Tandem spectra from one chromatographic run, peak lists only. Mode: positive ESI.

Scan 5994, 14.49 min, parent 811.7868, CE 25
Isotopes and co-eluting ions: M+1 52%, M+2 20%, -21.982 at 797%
m/z (Th) | Abund
88.3747 | 1
88.3804 | 1
90.1988 | 5
97.4831 | 9
119.7033 | 1
141.4107 | 1
184.0735 | 2
737.2188 | 1
811.7855 | 100

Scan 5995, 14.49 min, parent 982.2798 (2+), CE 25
m/z (Th) | Abund
97.4781 | 32
97.4849 | 57
167.0557 | 33
239.0949 | 56
299.0617 | 100
301.0594 | 34
355.0703 | 50
356.0717 | 42
357.0661 | 36
359.0287 | 53
429.0883 | 54
430.0898 | 33
431.0867 | 38
603.5354 | 76

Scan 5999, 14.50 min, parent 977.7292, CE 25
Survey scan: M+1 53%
m/z (Th) | Abund
181.0475 | 37
184.0735 | 30
281.2605 | 25
360.7543 | 27
433.3251 | 27
449.2855 | 33
461.3580 | 56
514.3763 | 23
547.3562 | 28
578.8718 | 100
902.6978 | 27

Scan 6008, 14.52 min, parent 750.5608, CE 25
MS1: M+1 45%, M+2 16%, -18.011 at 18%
m/z (Th) | Abund
88.1127 | 100
127.9117 | 4
128.8639 | 4
184.0729 | 4
187.7762 | 4
216.9227 | 5
298.3017 | 5
484.9725 | 4
575.7161 | 4
593.6299 | 4

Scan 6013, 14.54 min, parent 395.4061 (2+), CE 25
m/z (Th) | Abund
97.4828 | 3
123.0919 | 4
337.8507 | 9
338.3533 | 2
358.3628 | 2
386.8919 | 93
387.3935 | 24
395.4055 | 100
522.5967 | 3
732.7422 | 4

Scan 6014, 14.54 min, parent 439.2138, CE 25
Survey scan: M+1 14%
m/z (Th) | Abund
88.1127 | 35
102.1282 | 100
133.0867 | 5
337.6501 | 4

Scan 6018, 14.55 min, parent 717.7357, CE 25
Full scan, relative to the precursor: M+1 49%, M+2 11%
m/z (Th) | Abund
79.0339 | 3
84.0811 | 3
125.1076 | 90
165.8563 | 3
191.0478 | 3
421.9797 | 3
522.5184 | 3
522.5958 | 6
593.6345 | 100
667.2241 | 3
674.6909 | 9
698.9042 | 4

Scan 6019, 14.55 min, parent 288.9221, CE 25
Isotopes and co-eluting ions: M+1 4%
m/z (Th) | Abund
90.9773 | 100
170.1305 | 4
220.9346 | 40

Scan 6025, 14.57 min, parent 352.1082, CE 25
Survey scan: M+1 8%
m/z (Th) | Abund
80.0400 | 4
102.1283 | 100
186.0266 | 4
344.9256 | 4

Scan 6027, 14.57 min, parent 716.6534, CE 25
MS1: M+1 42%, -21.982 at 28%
m/z (Th) | Abund
89.0603 | 3
319.1898 | 3
319.9138 | 3
398.7810 | 3
716.6519 | 100

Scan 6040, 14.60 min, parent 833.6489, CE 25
m/z (Th) | Abund
95.0861 | 21
184.0736 | 60
299.0613 | 35
355.0705 | 47
356.0702 | 34
405.2983 | 30
477.3209 | 23
509.4533 | 31
531.4367 | 26
603.4622 | 38
617.4710 | 21
661.5041 | 100
675.5134 | 25
787.6310 | 26

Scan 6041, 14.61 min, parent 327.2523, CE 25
m/z (Th) | Abund
89.0605 | 55
95.0860 | 40
109.1017 | 61
127.1118 | 97
133.0862 | 40
133.9104 | 29
165.1271 | 29
271.2285 | 30
313.7740 | 28
327.2520 | 100

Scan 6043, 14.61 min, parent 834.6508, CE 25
m/z (Th) | Abund
80.9800 | 33
91.0578 | 43
132.0633 | 32
184.0725 | 54
299.0620 | 39
300.0620 | 41
355.0689 | 48
357.0671 | 54
578.7588 | 39
578.8724 | 60
578.9501 | 60
596.0290 | 38
604.4616 | 41
662.5004 | 100

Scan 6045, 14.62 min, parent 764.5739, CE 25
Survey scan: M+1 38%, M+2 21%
m/z (Th) | Abund
102.1283 | 100
640.7993 | 2

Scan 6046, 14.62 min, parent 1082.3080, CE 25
m/z (Th) | Abund
131.1295 | 66
188.1930 | 67
605.3476 | 83
643.6475 | 76
891.3540 | 100

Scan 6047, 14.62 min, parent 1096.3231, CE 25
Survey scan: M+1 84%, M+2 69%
m/z (Th) | Abund
229.7726 | 100
255.0643 | 58
624.4765 | 60
631.8229 | 60
708.5951 | 58
990.7700 | 65

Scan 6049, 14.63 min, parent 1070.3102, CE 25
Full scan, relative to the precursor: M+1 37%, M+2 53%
m/z (Th) | Abund
167.0555 | 51
225.0435 | 52
239.0957 | 100
275.1785 | 41
299.0624 | 100
355.0695 | 90
359.0299 | 50
540.0474 | 46
845.2550 | 49

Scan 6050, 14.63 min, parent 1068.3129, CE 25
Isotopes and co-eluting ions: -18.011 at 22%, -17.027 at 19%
m/z (Th) | Abund
91.0580 | 29
107.9750 | 25
167.0564 | 36
239.0949 | 100
299.0620 | 82
355.0693 | 87
462.0205 | 33
464.2184 | 30
615.2433 | 30
902.5943 | 35
953.2839 | 37
1062.7235 | 28

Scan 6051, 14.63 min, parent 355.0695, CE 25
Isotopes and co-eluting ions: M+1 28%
m/z (Th) | Abund
91.0580 | 75
124.8654 | 8
268.9766 | 7
285.0098 | 100
296.8129 | 7
303.0193 | 9
355.0692 | 87

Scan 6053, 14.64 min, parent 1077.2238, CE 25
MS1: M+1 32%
m/z (Th) | Abund
76.2162 | 20
97.4841 | 46
458.8824 | 23
743.4719 | 28
1077.2135 | 100

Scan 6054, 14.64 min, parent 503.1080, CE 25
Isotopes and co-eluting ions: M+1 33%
m/z (Th) | Abund
88.1124 | 40
151.0280 | 33
167.0549 | 100
194.0890 | 30
237.0284 | 35
299.0604 | 90
344.9754 | 50
439.5202 | 33

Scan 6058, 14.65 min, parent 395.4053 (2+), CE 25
m/z (Th) | Abund
97.4839 | 2
123.0919 | 2
337.8501 | 6
372.8793 | 2
386.8921 | 92
387.3931 | 21
395.4056 | 100
522.5983 | 4
732.7471 | 5

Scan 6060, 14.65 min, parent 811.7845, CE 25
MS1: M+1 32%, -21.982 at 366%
m/z (Th) | Abund
119.9483 | 2
184.0742 | 3
611.4677 | 2
811.7856 | 100

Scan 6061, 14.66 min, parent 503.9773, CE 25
m/z (Th) | Abund
140.1432 | 100
161.8578 | 18
219.9073 | 19
332.1022 | 20
412.4896 | 19
503.9753 | 51

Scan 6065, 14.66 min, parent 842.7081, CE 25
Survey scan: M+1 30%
m/z (Th) | Abund
81.0706 | 63
95.0860 | 71
118.8413 | 56
184.0733 | 100
495.4414 | 43

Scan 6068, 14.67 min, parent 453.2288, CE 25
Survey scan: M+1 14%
m/z (Th) | Abund
97.4830 | 9
102.1282 | 100

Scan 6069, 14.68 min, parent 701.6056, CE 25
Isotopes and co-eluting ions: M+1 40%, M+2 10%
m/z (Th) | Abund
77.9562 | 5
217.1556 | 2
305.2189 | 2
305.3206 | 2
313.2755 | 3
404.3308 | 2
701.6055 | 100

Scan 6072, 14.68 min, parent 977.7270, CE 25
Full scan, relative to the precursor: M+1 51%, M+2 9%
m/z (Th) | Abund
181.0475 | 46
184.0730 | 100
211.0936 | 38
265.1407 | 37
341.2187 | 32
377.2653 | 44
461.3584 | 80
505.3473 | 34
543.5392 | 30
547.3566 | 30
605.5503 | 31
631.4500 | 80
677.4710 | 47
754.7826 | 34

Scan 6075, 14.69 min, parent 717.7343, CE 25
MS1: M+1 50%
m/z (Th) | Abund
125.1076 | 100
309.8427 | 4
342.3534 | 4
447.7372 | 4
479.4890 | 4
593.6342 | 90
593.7205 | 3
674.6903 | 8
717.7321 | 14

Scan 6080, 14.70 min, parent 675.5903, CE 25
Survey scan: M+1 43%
m/z (Th) | Abund
75.0656 | 5
125.9167 | 1
158.0105 | 1
369.3390 | 1
485.4089 | 1
675.5894 | 100

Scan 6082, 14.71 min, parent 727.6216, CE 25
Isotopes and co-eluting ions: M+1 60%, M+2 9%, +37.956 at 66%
m/z (Th) | Abund
233.7766 | 2
540.4327 | 3
590.1497 | 2
727.6213 | 100

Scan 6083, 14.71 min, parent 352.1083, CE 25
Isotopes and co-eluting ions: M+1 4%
m/z (Th) | Abund
102.1283 | 100
143.9183 | 4
289.2452 | 4

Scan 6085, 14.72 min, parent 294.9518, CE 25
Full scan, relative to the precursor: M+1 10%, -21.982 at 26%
m/z (Th) | Abund
90.9774 | 44
109.0452 | 49
285.0369 | 46
294.9526 | 100

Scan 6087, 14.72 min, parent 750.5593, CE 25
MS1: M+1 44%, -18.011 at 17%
m/z (Th) | Abund
88.1127 | 100
165.1810 | 3
578.8857 | 6
578.9671 | 7

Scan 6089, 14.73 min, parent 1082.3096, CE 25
m/z (Th) | Abund
76.3438 | 20
76.6923 | 18
86.8465 | 18
97.4812 | 100
120.5848 | 19

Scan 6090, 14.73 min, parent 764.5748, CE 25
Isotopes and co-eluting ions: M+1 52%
m/z (Th) | Abund
102.1283 | 100

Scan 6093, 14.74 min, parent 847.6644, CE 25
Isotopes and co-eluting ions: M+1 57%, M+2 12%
m/z (Th) | Abund
78.0849 | 22
83.9520 | 23
184.0734 | 56
215.8229 | 24
368.1475 | 31
391.2794 | 28
463.3015 | 28
491.3359 | 30
617.4742 | 60
675.5152 | 100

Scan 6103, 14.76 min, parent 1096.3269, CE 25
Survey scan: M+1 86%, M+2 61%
m/z (Th) | Abund
97.4804 | 100
148.3752 | 21
531.1932 | 27

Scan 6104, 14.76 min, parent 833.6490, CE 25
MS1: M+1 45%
m/z (Th) | Abund
91.0579 | 67
184.0736 | 100
224.1933 | 26
239.0941 | 57
299.0611 | 81
300.0640 | 37
306.7643 | 37
355.0702 | 98
356.0725 | 44
377.2666 | 42
391.2801 | 39
493.5326 | 32
661.4962 | 84

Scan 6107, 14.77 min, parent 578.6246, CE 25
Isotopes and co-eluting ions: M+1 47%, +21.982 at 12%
m/z (Th) | Abund
75.0521 | 15
85.1020 | 24
234.8170 | 17
256.2637 | 100
284.2939 | 96

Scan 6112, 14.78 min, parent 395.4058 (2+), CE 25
m/z (Th) | Abund
97.4817 | 3
123.0923 | 3
337.8512 | 9
358.3644 | 2
386.8920 | 100
387.3936 | 30
395.4057 | 91
522.5974 | 4
732.7443 | 5

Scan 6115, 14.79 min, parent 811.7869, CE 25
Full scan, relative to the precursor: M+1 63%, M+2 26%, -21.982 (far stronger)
m/z (Th) | Abund
107.9721 | 2
155.9088 | 1
268.8226 | 2
295.2484 | 2
595.4710 | 2
652.2504 | 2
671.7362 | 2
804.9559 | 2
811.7853 | 100

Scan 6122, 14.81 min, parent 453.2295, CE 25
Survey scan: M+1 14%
m/z (Th) | Abund
102.1283 | 100

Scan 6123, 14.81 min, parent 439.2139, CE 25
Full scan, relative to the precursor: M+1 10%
m/z (Th) | Abund
80.5710 | 5
88.1127 | 37
97.4783 | 7
97.4837 | 17
102.1283 | 100
102.8477 | 5
322.6064 | 6

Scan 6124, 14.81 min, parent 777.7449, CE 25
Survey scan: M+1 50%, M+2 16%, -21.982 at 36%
m/z (Th) | Abund
92.0190 | 1
94.8656 | 1
216.9243 | 1
319.0574 | 1
401.8346 | 1
535.5190 | 9
690.8645 | 1
710.9850 | 1
777.7435 | 100

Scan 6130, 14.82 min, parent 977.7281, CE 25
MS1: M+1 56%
m/z (Th) | Abund
184.0732 | 100
447.3446 | 64
461.3594 | 91
547.3617 | 77
569.3769 | 55
633.4462 | 65

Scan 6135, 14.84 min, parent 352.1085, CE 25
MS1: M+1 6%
m/z (Th) | Abund
102.1282 | 100
131.1553 | 4
163.8067 | 4
169.9078 | 3
211.0929 | 4
237.2627 | 4

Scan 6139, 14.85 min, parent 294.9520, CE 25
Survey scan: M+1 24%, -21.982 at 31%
m/z (Th) | Abund
164.9205 | 41
277.2162 | 36
294.9511 | 100

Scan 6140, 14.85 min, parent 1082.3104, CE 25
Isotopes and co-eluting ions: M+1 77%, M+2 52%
m/z (Th) | Abund
85.0680 | 86
162.0501 | 92
199.9370 | 100
418.0840 | 90
719.4857 | 94
859.0693 | 95

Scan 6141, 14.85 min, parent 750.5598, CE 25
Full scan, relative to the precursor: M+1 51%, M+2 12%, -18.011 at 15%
m/z (Th) | Abund
88.1127 | 100
158.9779 | 3
184.0742 | 3
219.1507 | 3
277.8344 | 4

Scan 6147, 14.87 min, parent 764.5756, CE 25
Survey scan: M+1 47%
m/z (Th) | Abund
102.1283 | 100

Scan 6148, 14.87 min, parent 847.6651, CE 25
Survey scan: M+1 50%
m/z (Th) | Abund
184.0731 | 33
391.2798 | 23
405.2991 | 32
419.3147 | 49
491.3327 | 26
545.4546 | 24
589.4335 | 27
617.4744 | 46
631.4909 | 29
675.5206 | 100
689.5299 | 32
703.5426 | 34
767.0040 | 20
801.6564 | 24

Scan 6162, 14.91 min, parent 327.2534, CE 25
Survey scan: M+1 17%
m/z (Th) | Abund
81.9641 | 28
83.0863 | 24
89.0605 | 55
93.9289 | 23
95.0863 | 34
109.1018 | 55
125.9127 | 23
127.1126 | 63
165.0127 | 30
271.2265 | 30
281.8698 | 25
327.2524 | 100

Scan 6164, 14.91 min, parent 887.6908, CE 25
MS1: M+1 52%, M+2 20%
m/z (Th) | Abund
101.1380 | 5
124.8985 | 5
184.0730 | 9
351.2621 | 6
353.3387 | 4
442.3255 | 5
524.7867 | 5
578.8864 | 10
578.9799 | 11
637.5079 | 6
857.5999 | 5
887.6885 | 100

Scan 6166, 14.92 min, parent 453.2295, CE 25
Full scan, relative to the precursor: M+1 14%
m/z (Th) | Abund
102.1283 | 100

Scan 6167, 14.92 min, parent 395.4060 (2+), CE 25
m/z (Th) | Abund
97.4832 | 4
123.0919 | 4
337.8512 | 10
386.8922 | 98
387.3940 | 33
395.4054 | 100
522.5960 | 5
715.7177 | 2
732.7432 | 5
733.7398 | 2

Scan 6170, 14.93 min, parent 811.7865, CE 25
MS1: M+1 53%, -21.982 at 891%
m/z (Th) | Abund
184.0739 | 3
202.0943 | 2
231.8495 | 2
254.8769 | 2
256.2699 | 2
272.9885 | 2
378.4150 | 2
386.2858 | 2
422.2513 | 2
811.7858 | 100

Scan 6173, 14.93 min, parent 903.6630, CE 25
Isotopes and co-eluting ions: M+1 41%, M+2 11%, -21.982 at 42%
m/z (Th) | Abund
184.0733 | 47
185.0766 | 11
447.7665 | 7
506.2584 | 9
584.4236 | 7
700.3707 | 8
900.8845 | 8
903.6608 | 100

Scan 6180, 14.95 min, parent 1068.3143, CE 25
m/z (Th) | Abund
91.0581 | 29
167.0556 | 44
225.0429 | 51
239.0955 | 71
253.1105 | 21
285.0097 | 25
299.0606 | 88
313.0783 | 32
355.0690 | 100
359.0294 | 62
369.0863 | 44
373.0443 | 17
415.0365 | 29
443.1032 | 18

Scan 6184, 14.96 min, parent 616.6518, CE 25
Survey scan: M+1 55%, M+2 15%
m/z (Th) | Abund
221.8407 | 3
229.9104 | 3
548.6133 | 100

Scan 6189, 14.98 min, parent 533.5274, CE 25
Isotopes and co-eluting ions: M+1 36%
m/z (Th) | Abund
533.5273 | 100

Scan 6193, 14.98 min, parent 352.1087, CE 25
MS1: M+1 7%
m/z (Th) | Abund
97.4796 | 14
102.1283 | 100
132.6989 | 4
147.8131 | 4

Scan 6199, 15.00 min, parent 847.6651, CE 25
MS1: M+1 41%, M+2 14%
m/z (Th) | Abund
184.0738 | 37
391.2820 | 27
405.2998 | 21
419.3160 | 33
463.3049 | 30
491.3338 | 29
523.4694 | 19
545.4531 | 25
617.4733 | 48
667.3051 | 20
675.5125 | 100
689.5279 | 21
691.5109 | 21
703.5497 | 24

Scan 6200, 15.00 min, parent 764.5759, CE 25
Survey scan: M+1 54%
m/z (Th) | Abund
102.1283 | 100
493.4250 | 2

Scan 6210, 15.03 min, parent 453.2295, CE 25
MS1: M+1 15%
m/z (Th) | Abund
102.1283 | 100

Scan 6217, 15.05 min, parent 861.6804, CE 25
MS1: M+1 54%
m/z (Th) | Abund
95.0855 | 30
99.9399 | 26
145.8596 | 25
181.0843 | 28
348.1048 | 27
419.3160 | 31
491.3277 | 31
537.4879 | 26
579.0724 | 30
603.4561 | 35
631.4958 | 28
689.5310 | 100
705.5262 | 42
815.6667 | 48

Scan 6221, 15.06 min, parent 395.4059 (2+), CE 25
m/z (Th) | Abund
97.4796 | 2
110.5512 | 2
306.1350 | 2
337.8499 | 11
358.3605 | 2
386.8921 | 100
387.3940 | 26
395.4060 | 90
414.1191 | 2
522.5980 | 4
565.6371 | 3
732.7440 | 6
737.9564 | 2
758.5324 | 2

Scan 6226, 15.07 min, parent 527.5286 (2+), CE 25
m/z (Th) | Abund
89.0607 | 11
97.4812 | 7
133.0859 | 11
274.6554 | 5
322.3106 | 59
386.8898 | 6
519.0167 | 8
519.5164 | 7
527.5287 | 100
565.6384 | 10
573.1451 | 6
714.7363 | 5
732.7442 | 20
733.7480 | 7

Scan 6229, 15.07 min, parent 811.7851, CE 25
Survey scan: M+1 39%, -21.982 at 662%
m/z (Th) | Abund
151.9996 | 2
184.0736 | 3
225.8849 | 3
811.7858 | 100

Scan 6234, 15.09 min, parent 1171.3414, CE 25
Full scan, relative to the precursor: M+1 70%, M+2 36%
m/z (Th) | Abund
104.1181 | 69
142.0349 | 87
171.2014 | 80
229.9242 | 100
233.2492 | 69
447.5325 | 80
511.7332 | 85
631.7482 | 84
1036.2100 | 87

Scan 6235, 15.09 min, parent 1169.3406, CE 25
m/z (Th) | Abund
218.1749 | 78
322.9272 | 80
405.1396 | 86
1063.8276 | 100

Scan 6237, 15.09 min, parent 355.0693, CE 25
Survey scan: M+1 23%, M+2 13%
m/z (Th) | Abund
91.0580 | 81
109.1014 | 6
111.8634 | 5
160.8299 | 5
268.9801 | 6
279.1956 | 6
285.0095 | 100
303.0197 | 6
323.2630 | 5
333.8280 | 5
355.0699 | 100

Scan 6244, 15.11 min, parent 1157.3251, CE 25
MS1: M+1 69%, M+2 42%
m/z (Th) | Abund
186.8190 | 75
229.8097 | 100
273.7458 | 75
310.7859 | 77
450.6683 | 86

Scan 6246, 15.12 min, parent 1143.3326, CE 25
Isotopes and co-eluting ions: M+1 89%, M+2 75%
m/z (Th) | Abund
79.9826 | 48
128.0744 | 53
355.0689 | 100
359.0269 | 79
475.4858 | 63
481.1581 | 56
603.5121 | 58
676.7607 | 72
981.9709 | 66

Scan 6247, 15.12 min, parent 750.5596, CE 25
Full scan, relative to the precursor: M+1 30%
m/z (Th) | Abund
88.1128 | 100
117.1465 | 3
226.2170 | 4
227.0437 | 3
227.2199 | 3
229.8148 | 4
275.1180 | 3
300.7686 | 3
336.0077 | 3
377.3980 | 3
524.6015 | 5
636.4079 | 4

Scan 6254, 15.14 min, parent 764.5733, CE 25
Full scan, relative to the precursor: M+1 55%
m/z (Th) | Abund
102.1283 | 100

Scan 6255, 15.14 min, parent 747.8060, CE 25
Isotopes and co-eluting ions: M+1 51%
m/z (Th) | Abund
83.0843 | 1
83.0899 | 6
184.0741 | 1
186.9560 | 1
226.2166 | 27
522.5977 | 20
747.8068 | 100

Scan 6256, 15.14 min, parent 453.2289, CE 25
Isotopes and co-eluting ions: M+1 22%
m/z (Th) | Abund
90.4560 | 2
97.4789 | 4
97.4854 | 4
102.1283 | 100

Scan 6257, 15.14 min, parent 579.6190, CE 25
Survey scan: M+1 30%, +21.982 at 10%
m/z (Th) | Abund
81.0710 | 2
85.1018 | 7
95.0863 | 3
161.1905 | 2
224.8179 | 2
318.8581 | 2
327.3361 | 3
338.3621 | 2
404.1792 | 2
481.3176 | 2
522.5186 | 3
522.5975 | 67
549.8615 | 2
579.6192 | 100

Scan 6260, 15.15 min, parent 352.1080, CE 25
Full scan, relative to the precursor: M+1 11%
m/z (Th) | Abund
102.1283 | 100
149.9411 | 2
230.8699 | 3

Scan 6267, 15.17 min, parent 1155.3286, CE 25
m/z (Th) | Abund
84.9634 | 68
101.9745 | 90
162.8513 | 78
173.0984 | 96
285.0417 | 80
301.2876 | 90
302.1235 | 85
720.8691 | 100

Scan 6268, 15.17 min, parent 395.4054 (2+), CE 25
m/z (Th) | Abund
97.4816 | 13
114.9206 | 2
123.0920 | 4
337.8497 | 8
351.8683 | 2
372.8756 | 3
386.8918 | 100
387.3931 | 30
395.4053 | 100
439.3201 | 2
461.6516 | 2
522.5910 | 3
715.7168 | 2
732.7437 | 7

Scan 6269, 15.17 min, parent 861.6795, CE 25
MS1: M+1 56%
m/z (Th) | Abund
223.0933 | 14
405.2977 | 16
419.3116 | 24
477.3217 | 18
491.3337 | 38
505.3525 | 17
537.4854 | 22
559.4675 | 22
631.4894 | 62
689.5328 | 100
703.5446 | 19
705.5195 | 16
717.5558 | 18
815.6668 | 31

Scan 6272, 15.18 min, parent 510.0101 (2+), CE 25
m/z (Th) | Abund
97.4799 | 5
123.0921 | 3
131.6119 | 2
186.3500 | 2
194.0005 | 2
194.1296 | 3
304.2999 | 10
314.5959 | 2
337.8501 | 2
357.4446 | 2
510.0102 | 100
522.5994 | 3
533.1915 | 2
715.7094 | 4

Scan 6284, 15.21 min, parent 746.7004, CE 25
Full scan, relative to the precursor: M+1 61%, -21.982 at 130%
m/z (Th) | Abund
82.9666 | 6
95.0864 | 3
117.9016 | 2
182.1281 | 3
184.0734 | 23
202.9520 | 3
240.2469 | 3
245.7766 | 3
303.8118 | 3
387.3470 | 3
681.8818 | 3
746.7006 | 100

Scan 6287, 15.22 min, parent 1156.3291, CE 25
m/z (Th) | Abund
167.8270 | 86
181.0677 | 77
313.3525 | 86
990.6729 | 96
1083.1484 | 100

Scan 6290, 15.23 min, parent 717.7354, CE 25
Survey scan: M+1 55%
m/z (Th) | Abund
84.0813 | 4
121.0338 | 3
125.1077 | 98
264.8335 | 3
522.5967 | 8
593.5386 | 4
593.6350 | 100
662.6878 | 3
674.6921 | 11
717.7256 | 12

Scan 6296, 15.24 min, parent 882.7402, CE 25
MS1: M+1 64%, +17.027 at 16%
m/z (Th) | Abund
253.0664 | 20
257.9640 | 17
283.0943 | 21
363.2516 | 26
435.2709 | 28
447.3441 | 56
545.4522 | 27
578.6977 | 35
578.7813 | 47
645.4975 | 20
673.5367 | 25
717.5680 | 100
733.5563 | 32
836.7350 | 27

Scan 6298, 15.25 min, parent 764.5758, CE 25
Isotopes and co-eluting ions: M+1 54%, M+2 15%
m/z (Th) | Abund
102.1283 | 100

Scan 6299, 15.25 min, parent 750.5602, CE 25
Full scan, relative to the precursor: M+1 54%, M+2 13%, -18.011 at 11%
m/z (Th) | Abund
88.1128 | 100
97.4844 | 14
142.8003 | 3
149.7589 | 3
225.6967 | 3
309.0781 | 3

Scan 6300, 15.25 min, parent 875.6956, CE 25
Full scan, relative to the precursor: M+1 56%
m/z (Th) | Abund
184.0733 | 100
419.3147 | 12
433.3292 | 27
447.3448 | 18
461.3608 | 14
491.3338 | 13
505.3484 | 21
532.0262 | 13
545.4564 | 23
595.8864 | 12
617.4676 | 29
703.5444 | 34
717.5601 | 38
829.6880 | 15

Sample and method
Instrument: Thermo Q Exactive Orbitrap
Run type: pooled QC
Method: positive ion mode
Sample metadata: material: Renal cancer cells (RCC4); chromatography: Reversed phase; ACQUITY UPLC CSH C18 (150 x 2.1mm,1.7um)
Data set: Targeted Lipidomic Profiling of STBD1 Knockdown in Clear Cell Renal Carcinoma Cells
